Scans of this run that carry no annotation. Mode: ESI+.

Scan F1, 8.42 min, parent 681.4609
mass/charge	Abund (%)
679.441	100
679.774	91
678.435	34
117.098	34
99.087	25
175.139	23
677.934	19
665.408	18
233.178	17
433.244	17
103.046	16
678.948	15
375.203	14
549.331	12
679.087	11
491.285	11
620.418	10
133.092	10
678.067	10
331.202	9
157.128	9
648.430	9

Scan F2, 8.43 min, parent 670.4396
mass/charge	Abund (%)
670.440	100
117.097	5
175.138	4
233.178	3
505.302	3
641.439	3
389.252	3
389.214	3
641.940	2
563.342	2
157.108	2
447.262	2
115.082	2
157.130	2
133.091	2
621.381	2
447.296	2
99.086	2
642.440	2
117.061	2
186.130	1
331.213	1

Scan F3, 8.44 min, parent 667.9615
mass/charge	Abund (%)
664.766	100
665.099	86
117.098	69
175.138	51
665.430	46
665.771	40
641.434	37
117.061	37
505.302	31
389.254	30
447.265	30
621.383	29
233.179	29
389.218	26
563.339	24
641.937	24
186.128	23
664.446	22
99.088	21
157.129	20
157.110	19
313.199	18

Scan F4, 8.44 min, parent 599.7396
mass/charge	Abund (%)
117.097	100
389.253	64
447.295	53
505.337	50
175.139	46
597.348	30
563.381	28
371.241	27
542.342	27
313.202	27
598.022	22
115.081	21
481.268	21
233.181	21
596.719	20
99.089	18
539.305	17
103.047	17
255.163	17
331.210	16
390.259	16
177.122	16

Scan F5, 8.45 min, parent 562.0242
mass/charge	Abund (%)
562.025	100
559.131	29
560.136	20
117.098	14
447.294	14
389.251	13
559.394	12
331.209	9
233.182	7
560.388	6
313.202	6
421.205	6
363.163	6
505.337	6
371.229	5
542.686	5
559.520	5
537.294	5
255.163	4
396.232	4
483.285	4
314.209	4

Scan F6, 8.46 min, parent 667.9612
mass/charge	Abund (%)
665.101	100
664.766	85
665.437	68
117.098	45
641.435	31
175.139	31
641.936	29
665.762	26
447.258	23
664.453	23
505.300	21
117.062	21
389.215	21
563.339	18
621.384	16
389.255	15
157.110	15
115.082	14
313.201	14
99.088	13
666.102	12
233.179	12

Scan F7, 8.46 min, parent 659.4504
mass/charge	Abund (%)
117.097	100
447.257	88
175.138	82
117.061	61
621.383	50
157.127	47
656.936	45
389.216	44
89.069	43
656.434	40
505.300	39
657.434	37
563.340	37
87.051	36
133.092	36
115.082	36
233.178	35
99.086	35
622.384	34
144.083	33
371.244	30
609.390	29

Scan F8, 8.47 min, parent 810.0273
mass/charge	Abund (%)
810.029	100
117.098	10
175.138	6
783.471	4
667.389	4
389.253	4
186.131	4
725.432	4
157.110	4
233.180	4
157.128	4
99.087	3
447.297	3
319.142	3
435.222	3
551.310	2
115.080	2
505.338	2
313.200	2
377.180	2
609.348	2
331.214	2

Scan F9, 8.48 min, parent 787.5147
mass/charge	Abund (%)
787.513	100
117.098	7
175.138	6
157.110	3
186.130	3
233.181	3
389.254	3
681.403	3
447.297	3
565.322	3
507.282	2
115.083	2
157.126	2
739.445	2
563.374	2
103.046	2
505.338	2
215.150	2
158.080	2
449.238	2
391.194	2
371.244	2

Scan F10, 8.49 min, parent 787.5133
mass/charge	Abund (%)
787.513	100
117.098	7
175.138	6
389.254	4
233.181	4
739.448	4
681.403	3
186.131	3
157.110	3
447.294	3
505.335	2
565.324	2
103.046	2
99.086	2
157.127	2
158.080	2
313.202	2
331.214	2
333.157	2
87.051	2
507.275	2
115.081	2

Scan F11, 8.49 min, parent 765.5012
mass/charge	Abund (%)
765.500	100
175.139	5
117.098	5
186.130	4
389.253	3
157.109	3
521.298	3
447.296	2
99.088	2
579.334	2
405.212	2
753.463	2
233.179	2
637.377	2
695.418	2
313.200	2
157.128	2
463.254	2
87.052	2
115.081	2
331.213	2
103.046	2

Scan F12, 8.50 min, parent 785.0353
mass/charge	Abund (%)
117.097	100
175.139	91
781.526	79
233.178	50
782.028	41
781.024	40
681.401	38
389.254	37
447.296	32
99.087	31
186.129	28
623.365	28
739.448	27
391.197	25
157.126	25
157.112	25
565.323	24
507.275	23
87.051	21
103.045	21
449.237	21
244.169	21

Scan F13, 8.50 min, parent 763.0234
mass/charge	Abund (%)
175.139	100
117.098	97
447.295	43
186.130	38
233.180	37
389.256	35
759.504	33
753.461	33
405.215	32
463.255	31
637.379	31
157.127	31
115.082	30
103.046	28
157.111	28
695.425	28
579.339	26
191.098	23
754.463	22
313.201	21
521.298	21
99.089	20

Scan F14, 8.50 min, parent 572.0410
mass/charge	Abund (%)
572.041	100
117.097	15
313.203	11
389.252	9
393.213	9
331.213	8
447.291	8
175.140	8
505.338	6
567.333	6
371.241	5
89.066	5
389.218	4
233.176	4
157.112	4
469.292	4
503.349	4
498.314	4
503.318	3
563.366	3
291.216	3
133.092	3

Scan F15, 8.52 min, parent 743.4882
mass/charge	Abund (%)
743.487	100
117.097	6
175.139	5
389.254	4
157.128	3
651.392	3
233.180	3
477.270	3
593.358	3
419.228	3
447.295	3
331.212	2
505.336	2
103.047	2
186.130	2
157.109	2
313.199	2
535.313	2
87.051	2
99.089	2
709.437	2
361.188	1

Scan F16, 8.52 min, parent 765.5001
mass/charge	Abund (%)
765.500	100
117.097	6
175.139	4
233.179	4
157.110	3
389.254	3
447.295	3
186.130	3
695.414	3
579.334	3
637.382	3
753.461	2
99.088	2
405.215	2
505.334	2
521.294	2
103.046	2
331.214	2
463.254	2
313.205	2
696.420	1
115.082	1

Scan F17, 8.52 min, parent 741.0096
mass/charge	Abund (%)
117.098	100
175.139	71
389.253	52
233.179	45
447.297	41
651.396	41
709.437	41
737.487	40
157.128	39
99.088	36
535.314	35
115.082	34
103.046	34
593.353	34
419.224	33
477.269	31
186.129	28
157.112	25
87.052	24
205.110	21
108.093	20
313.203	20

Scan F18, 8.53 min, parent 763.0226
mass/charge	Abund (%)
175.138	100
117.098	94
759.512	63
233.179	48
695.422	37
186.130	36
760.015	35
447.296	34
115.082	32
637.385	31
753.464	30
157.127	30
389.254	28
759.022	25
99.087	24
405.211	22
505.333	21
736.507	21
563.379	20
103.045	20
463.255	20
579.338	20

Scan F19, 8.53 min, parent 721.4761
mass/charge	Abund (%)
721.474	100
175.138	6
117.098	5
447.297	3
389.254	3
157.128	3
665.412	3
375.203	3
491.286	3
233.178	2
607.365	2
718.122	2
433.243	2
186.130	2
718.457	2
115.082	2
549.327	2
157.112	2
505.335	2
103.046	2
718.795	2
313.205	2

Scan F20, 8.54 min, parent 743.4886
mass/charge	Abund (%)
743.487	100
117.097	6
175.139	4
389.252	4
447.296	3
103.045	3
233.179	3
651.398	3
186.129	3
157.128	2
477.266	2
709.433	2
99.087	2
313.200	2
593.356	2
331.214	2
535.309	2
361.186	2
419.227	2
505.337	2
157.111	2
215.151	1

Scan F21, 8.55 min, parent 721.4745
mass/charge	Abund (%)
721.474	100
117.098	5
175.139	5
433.244	3
233.180	3
389.254	3
157.110	3
491.288	2
186.130	2
607.366	2
447.298	2
665.414	2
375.202	2
99.087	2
103.046	2
505.337	2
718.455	2
549.327	2
313.200	1
331.211	1
563.382	1
692.468	1

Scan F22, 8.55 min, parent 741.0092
mass/charge	Abund (%)
117.098	100
175.138	79
737.500	60
157.128	43
233.179	42
389.253	40
186.129	40
103.046	37
709.435	35
593.350	34
447.297	34
535.309	30
651.396	28
563.380	27
419.230	26
477.270	26
361.183	24
115.082	22
313.203	21
714.489	21
87.052	19
99.088	19

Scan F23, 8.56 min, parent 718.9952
mass/charge	Abund (%)
117.097	100
175.138	68
103.046	49
389.254	48
233.179	48
607.367	43
186.129	40
157.128	40
433.245	37
549.328	37
375.206	36
665.409	36
715.475	34
115.082	31
491.288	30
447.297	30
99.088	29
505.332	27
313.203	25
157.111	24
108.092	21
371.245	20

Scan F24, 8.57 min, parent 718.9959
mass/charge	Abund (%)
117.097	100
175.138	67
157.128	50
103.047	49
233.177	41
491.286	39
665.412	37
115.082	36
433.244	35
715.481	31
375.202	31
607.368	31
549.326	31
157.110	29
447.297	29
389.250	28
505.333	27
313.203	26
563.378	25
99.087	24
186.130	23
331.212	21

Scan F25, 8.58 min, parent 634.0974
mass/charge	Abund (%)
447.295	100
117.098	97
389.254	93
505.339	74
563.377	68
175.140	51
331.212	45
313.203	43
233.181	41
448.300	34
133.091	33
631.407	33
621.423	33
99.088	29
564.380	28
177.116	24
390.257	24
583.332	24
371.248	23
631.060	22
622.423	21
525.290	20

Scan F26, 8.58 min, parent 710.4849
mass/charge	Abund (%)
707.471	100
117.097	72
175.139	71
103.046	45
707.980	44
708.468	41
706.953	40
133.092	40
607.366	40
433.249	39
87.052	36
99.087	35
665.408	30
157.127	28
708.793	27
144.084	26
89.067	26
177.118	25
649.426	25
161.087	24
549.325	24
649.765	22

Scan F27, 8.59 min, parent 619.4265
mass/charge	Abund (%)
117.097	100
389.253	62
447.292	52
175.138	46
597.344	36
133.093	36
177.117	35
233.180	33
563.383	32
616.395	31
99.087	30
505.338	30
313.202	29
616.058	26
481.261	26
157.129	25
115.084	24
87.051	24
616.732	23
89.066	23
539.306	23
331.216	22

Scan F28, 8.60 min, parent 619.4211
mass/charge	Abund (%)
117.099	100
389.253	69
447.295	55
175.139	55
505.338	38
563.373	33
313.203	32
133.092	32
539.302	29
597.346	28
331.213	27
481.266	24
177.118	24
157.126	22
115.082	22
448.295	22
616.063	21
484.296	20
371.243	19
99.087	19
166.096	18
89.066	18

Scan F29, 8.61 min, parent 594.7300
mass/charge	Abund (%)
591.720	100
591.386	78
592.055	48
592.388	30
447.294	22
117.097	19
389.252	18
505.336	15
175.139	14
563.378	10
133.092	10
407.191	10
331.215	9
103.046	8
87.051	8
592.720	8
371.244	8
418.243	7
476.282	7
495.280	7
255.160	6
577.055	6

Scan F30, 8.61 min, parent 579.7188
mass/charge	Abund (%)
577.046	100
576.712	88
577.377	47
389.255	32
175.139	28
447.297	27
117.098	24
313.204	23
537.288	21
363.168	20
233.178	19
103.046	19
505.335	18
421.204	17
479.255	17
331.211	15
371.246	14
483.292	12
157.130	12
448.297	11
387.239	11
506.343	11

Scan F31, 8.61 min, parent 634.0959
mass/charge	Abund (%)
117.098	100
447.297	70
389.255	56
563.382	41
175.139	41
313.203	32
115.082	31
505.336	28
621.418	27
233.180	25
448.300	22
331.212	21
506.340	21
157.128	20
87.052	19
99.087	19
157.109	18
631.409	17
631.065	17
583.327	16
390.257	15
622.411	15

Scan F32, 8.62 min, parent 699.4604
mass/charge	Abund (%)
699.460	100
117.098	5
175.138	4
389.254	3
670.958	3
447.258	3
505.304	3
389.222	3
679.437	2
505.334	2
670.449	2
563.345	2
621.394	2
157.110	2
117.060	2
99.088	2
447.296	2
233.180	2
115.082	2
697.086	2
313.202	2
157.128	1

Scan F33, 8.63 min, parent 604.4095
mass/charge	Abund (%)
389.253	100
117.097	87
447.296	74
175.138	49
505.336	48
133.092	43
601.387	40
437.240	40
331.214	39
433.269	36
157.108	32
563.377	32
313.202	31
462.279	31
491.306	29
601.728	27
371.243	26
404.242	24
462.787	24
553.325	24
429.293	22
601.043	22

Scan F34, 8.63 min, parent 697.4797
mass/charge	Abund (%)
117.098	100
175.139	62
447.263	41
389.252	38
233.179	35
505.300	34
670.458	34
117.061	29
679.425	26
389.218	26
99.087	25
563.344	25
115.083	25
133.092	25
505.333	24
157.129	24
621.381	23
670.960	22
186.129	21
157.109	21
177.117	20
87.052	20

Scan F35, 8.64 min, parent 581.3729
mass/charge	Abund (%)
581.372	100
117.098	17
447.297	15
389.252	12
505.334	9
331.211	6
363.168	6
563.378	5
115.083	5
448.303	5
421.205	5
175.136	5
313.205	4
157.126	4
387.234	4
537.291	4
393.214	4
133.094	4
371.241	3
425.248	3
429.284	3
131.075	3

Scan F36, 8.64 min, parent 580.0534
mass/charge	Abund (%)
577.046	100
576.712	84
577.380	69
577.720	28
389.254	22
447.299	22
117.098	22
505.336	15
175.139	14
421.206	11
133.093	11
363.169	11
578.047	11
233.184	10
393.211	9
103.047	8
313.204	8
331.210	8
509.298	7
563.376	7
541.327	7
537.289	6

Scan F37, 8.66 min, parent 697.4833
mass/charge	Abund (%)
117.098	100
175.139	60
670.457	52
389.253	42
447.289	38
233.180	37
563.344	37
679.425	34
157.126	33
117.061	33
505.326	29
389.217	28
505.312	26
670.963	25
313.201	24
621.383	23
331.213	23
99.087	22
186.130	21
115.081	21
693.976	20
639.752	16

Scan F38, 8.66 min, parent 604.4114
mass/charge	Abund (%)
447.295	100
175.139	73
117.098	72
389.252	66
313.201	62
601.057	54
505.338	50
601.390	48
437.237	42
331.212	42
563.377	33
553.314	32
233.181	30
601.717	29
520.325	29
495.279	27
89.067	25
177.119	25
433.269	25
157.127	24
390.262	23
115.080	22

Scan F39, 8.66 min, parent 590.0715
mass/charge	Abund (%)
117.097	100
447.295	84
175.138	74
389.253	73
505.335	65
393.209	49
567.336	45
233.179	43
331.215	42
313.200	42
587.048	41
371.246	40
563.366	40
440.271	39
87.051	38
99.087	37
115.082	34
133.093	29
255.160	29
390.258	28
568.339	28
585.371	28

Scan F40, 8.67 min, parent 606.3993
mass/charge	Abund (%)
606.397	100
505.334	12
117.097	11
389.256	11
447.293	10
313.206	9
603.376	8
604.376	7
437.239	6
233.179	6
133.091	6
553.322	6
462.284	5
177.119	5
89.066	5
175.140	5
495.277	5
99.089	4
520.322	4
115.082	4
551.369	4
371.240	4

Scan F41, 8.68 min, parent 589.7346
mass/charge	Abund (%)
117.097	100
389.251	90
447.292	79
505.333	64
175.138	58
393.212	51
371.240	47
563.378	44
313.202	42
331.212	41
509.298	39
586.372	39
133.092	36
567.331	34
586.719	33
411.246	32
233.181	32
115.082	31
89.068	26
177.120	26
451.258	23
556.347	23

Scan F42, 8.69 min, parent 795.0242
mass/charge	Abund (%)
795.023	100
117.098	7
175.138	6
389.252	5
157.110	4
753.460	4
186.130	4
695.425	4
447.293	4
157.128	3
233.180	3
637.381	3
505.336	3
579.336	3
405.212	3
313.202	3
103.046	3
463.258	3
115.082	2
347.172	2
521.295	2
99.088	2

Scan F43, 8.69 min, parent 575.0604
mass/charge	Abund (%)
389.254	100
447.293	84
117.097	79
175.137	76
331.210	72
505.342	71
313.202	55
407.227	48
563.377	43
349.188	41
572.036	33
115.081	28
371.241	27
465.268	27
523.304	26
571.704	24
255.160	24
233.180	23
157.128	23
534.341	23
534.839	22
545.373	21

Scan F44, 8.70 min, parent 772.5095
mass/charge	Abund (%)
772.508	100
175.138	6
117.097	6
389.255	3
186.130	3
767.477	3
709.433	3
651.395	3
233.181	3
593.354	3
447.295	3
157.129	3
157.109	3
505.338	2
103.047	2
477.267	2
419.228	2
563.378	2
535.308	2
99.086	2
87.052	2
768.478	2

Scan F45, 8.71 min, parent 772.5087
mass/charge	Abund (%)
772.508	100
117.098	6
175.139	5
389.253	4
709.435	4
447.295	3
593.353	3
651.395	3
157.109	3
103.046	3
767.479	3
186.129	2
505.336	2
419.228	2
535.313	2
233.180	2
157.130	2
99.087	2
361.188	2
563.378	2
331.215	2
313.202	2

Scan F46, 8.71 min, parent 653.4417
mass/charge	Abund (%)
117.099	100
650.418	84
447.296	84
175.139	72
595.736	66
157.128	62
133.092	53
389.251	52
233.180	52
505.337	48
177.116	45
651.418	41
583.328	41
393.214	38
595.392	36
89.066	33
99.087	31
579.372	31
650.080	31
563.375	30
637.415	30
535.343	29

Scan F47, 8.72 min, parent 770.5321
mass/charge	Abund (%)
117.098	100
175.138	85
233.181	45
389.253	43
103.046	43
447.297	42
767.481	42
477.268	42
593.355	39
709.435	37
651.396	36
535.309	32
563.380	30
157.129	29
186.129	29
768.478	27
419.229	27
115.082	26
361.188	25
157.109	22
313.201	22
99.088	21

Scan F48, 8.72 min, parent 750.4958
mass/charge	Abund (%)
750.495	100
747.821	12
747.486	12
748.156	8
117.098	7
748.491	5
175.138	5
447.295	4
389.256	4
665.412	3
157.127	3
723.451	3
233.178	3
549.327	3
103.046	3
433.245	3
99.088	3
186.130	3
607.365	2
491.287	2
375.205	2
313.201	2

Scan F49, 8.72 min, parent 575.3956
mass/charge	Abund (%)
389.255	100
447.287	71
505.338	47
117.099	46
573.436	44
572.035	38
175.140	38
233.181	36
572.379	33
313.202	32
448.294	31
133.089	31
99.086	30
186.129	29
371.248	28
87.053	28
523.321	24
331.212	24
349.185	22
534.831	21
563.379	20
89.066	18

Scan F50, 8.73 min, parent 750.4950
mass/charge	Abund (%)
750.495	100
747.820	12
747.484	11
748.158	8
117.098	6
447.295	4
175.138	4
389.254	4
748.487	3
433.243	3
233.180	3
665.410	3
549.331	3
186.129	3
723.454	3
607.365	3
157.109	3
505.336	2
375.201	2
313.202	2
103.046	2
331.213	2

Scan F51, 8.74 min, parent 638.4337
mass/charge	Abund (%)
117.097	100
133.093	91
175.139	89
635.414	80
447.295	74
389.257	69
157.129	64
505.334	59
177.118	55
99.088	53
635.747	49
115.082	45
331.213	39
636.081	37
233.181	36
89.067	32
597.351	31
393.205	31
429.287	30
313.203	29
87.052	29
636.410	28

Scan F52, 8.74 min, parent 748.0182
mass/charge	Abund (%)
117.098	100
175.139	70
389.253	52
233.178	51
665.414	49
745.180	48
447.294	44
186.130	39
491.284	38
157.129	36
433.245	36
607.363	35
157.109	34
744.849	34
549.325	32
103.046	32
745.512	30
115.082	29
505.333	28
723.442	26
375.199	25
744.512	24

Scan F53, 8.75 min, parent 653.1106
mass/charge	Abund (%)
117.098	100
505.338	70
389.253	70
447.296	65
175.138	60
133.093	45
157.129	43
177.116	37
641.379	35
371.243	34
621.421	33
649.743	33
650.082	32
525.289	31
563.377	30
331.214	28
233.181	27
650.414	26
477.289	26
649.418	26
564.356	25
503.319	25

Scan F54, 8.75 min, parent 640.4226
mass/charge	Abund (%)
640.420	100
117.098	15
447.295	14
389.255	12
175.140	12
637.396	10
637.735	9
505.336	8
133.092	7
638.394	7
621.420	7
638.719	6
638.070	6
99.087	6
563.375	5
157.129	5
81.040	5
331.213	5
186.131	4
115.083	4
89.067	4
313.202	4

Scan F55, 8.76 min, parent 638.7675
mass/charge	Abund (%)
447.294	100
117.098	99
175.137	82
505.337	76
389.254	69
635.403	53
133.092	49
89.067	47
563.373	46
115.083	44
99.088	42
635.741	40
233.181	36
157.109	36
331.214	35
597.352	34
177.118	32
371.246	29
313.199	29
506.342	29
87.052	27
481.262	26

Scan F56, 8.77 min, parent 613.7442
mass/charge	Abund (%)
610.734	100
611.068	97
611.402	59
117.098	21
611.736	18
389.254	16
447.296	15
505.338	12
175.137	11
447.264	9
371.242	8
610.383	8
313.204	7
612.064	7
115.081	7
407.193	7
581.319	7
99.087	7
534.324	6
563.381	6
157.110	6
233.178	6

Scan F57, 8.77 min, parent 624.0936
mass/charge	Abund (%)
117.097	100
622.031	92
133.092	91
175.138	88
505.335	81
447.294	77
621.412	71
389.254	66
620.728	53
371.240	52
99.088	49
563.377	48
233.181	47
313.204	46
331.210	44
177.117	38
103.045	35
157.128	35
621.077	34
115.082	34
451.215	33
611.358	32

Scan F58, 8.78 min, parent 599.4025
mass/charge	Abund (%)
596.392	100
596.058	84
596.729	53
117.097	45
389.254	32
447.295	32
505.337	32
597.061	32
175.139	25
563.379	22
331.212	21
313.207	18
363.166	17
103.047	17
133.093	16
233.179	16
512.317	16
115.082	16
448.295	15
595.332	15
99.086	14
421.208	13

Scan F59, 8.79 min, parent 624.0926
mass/charge	Abund (%)
117.097	100
447.296	95
175.138	73
389.253	71
622.035	71
621.415	63
505.337	47
313.201	45
331.216	40
611.360	39
99.087	38
133.093	38
233.182	37
437.239	37
563.383	36
621.074	34
553.321	32
549.351	32
115.081	32
433.261	32
87.051	30
89.067	30

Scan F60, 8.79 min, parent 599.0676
mass/charge	Abund (%)
596.058	100
596.394	96
596.726	51
447.296	30
117.098	26
389.257	25
597.061	24
175.138	18
363.164	13
505.338	13
313.202	12
421.209	11
595.333	11
454.269	10
233.179	10
595.710	9
87.052	9
425.246	9
103.045	9
371.245	9
597.390	8
331.210	8

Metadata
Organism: Mus musculus
Acquired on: impact
Study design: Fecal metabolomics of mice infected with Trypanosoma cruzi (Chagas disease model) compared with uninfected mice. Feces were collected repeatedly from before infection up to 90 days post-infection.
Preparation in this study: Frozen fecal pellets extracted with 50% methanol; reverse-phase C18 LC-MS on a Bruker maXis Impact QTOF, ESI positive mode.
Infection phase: post
Latitude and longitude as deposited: 32.84 N, 117.26 W
Extract: 50% methanol
Health: Chagas disease (infected)
Material: feces
Time: day 14 post-infection
Treatment: Trypanosoma cruzi infection (CL+Luc)
Method: LC-MS C18 positive ESI, maXis Impact
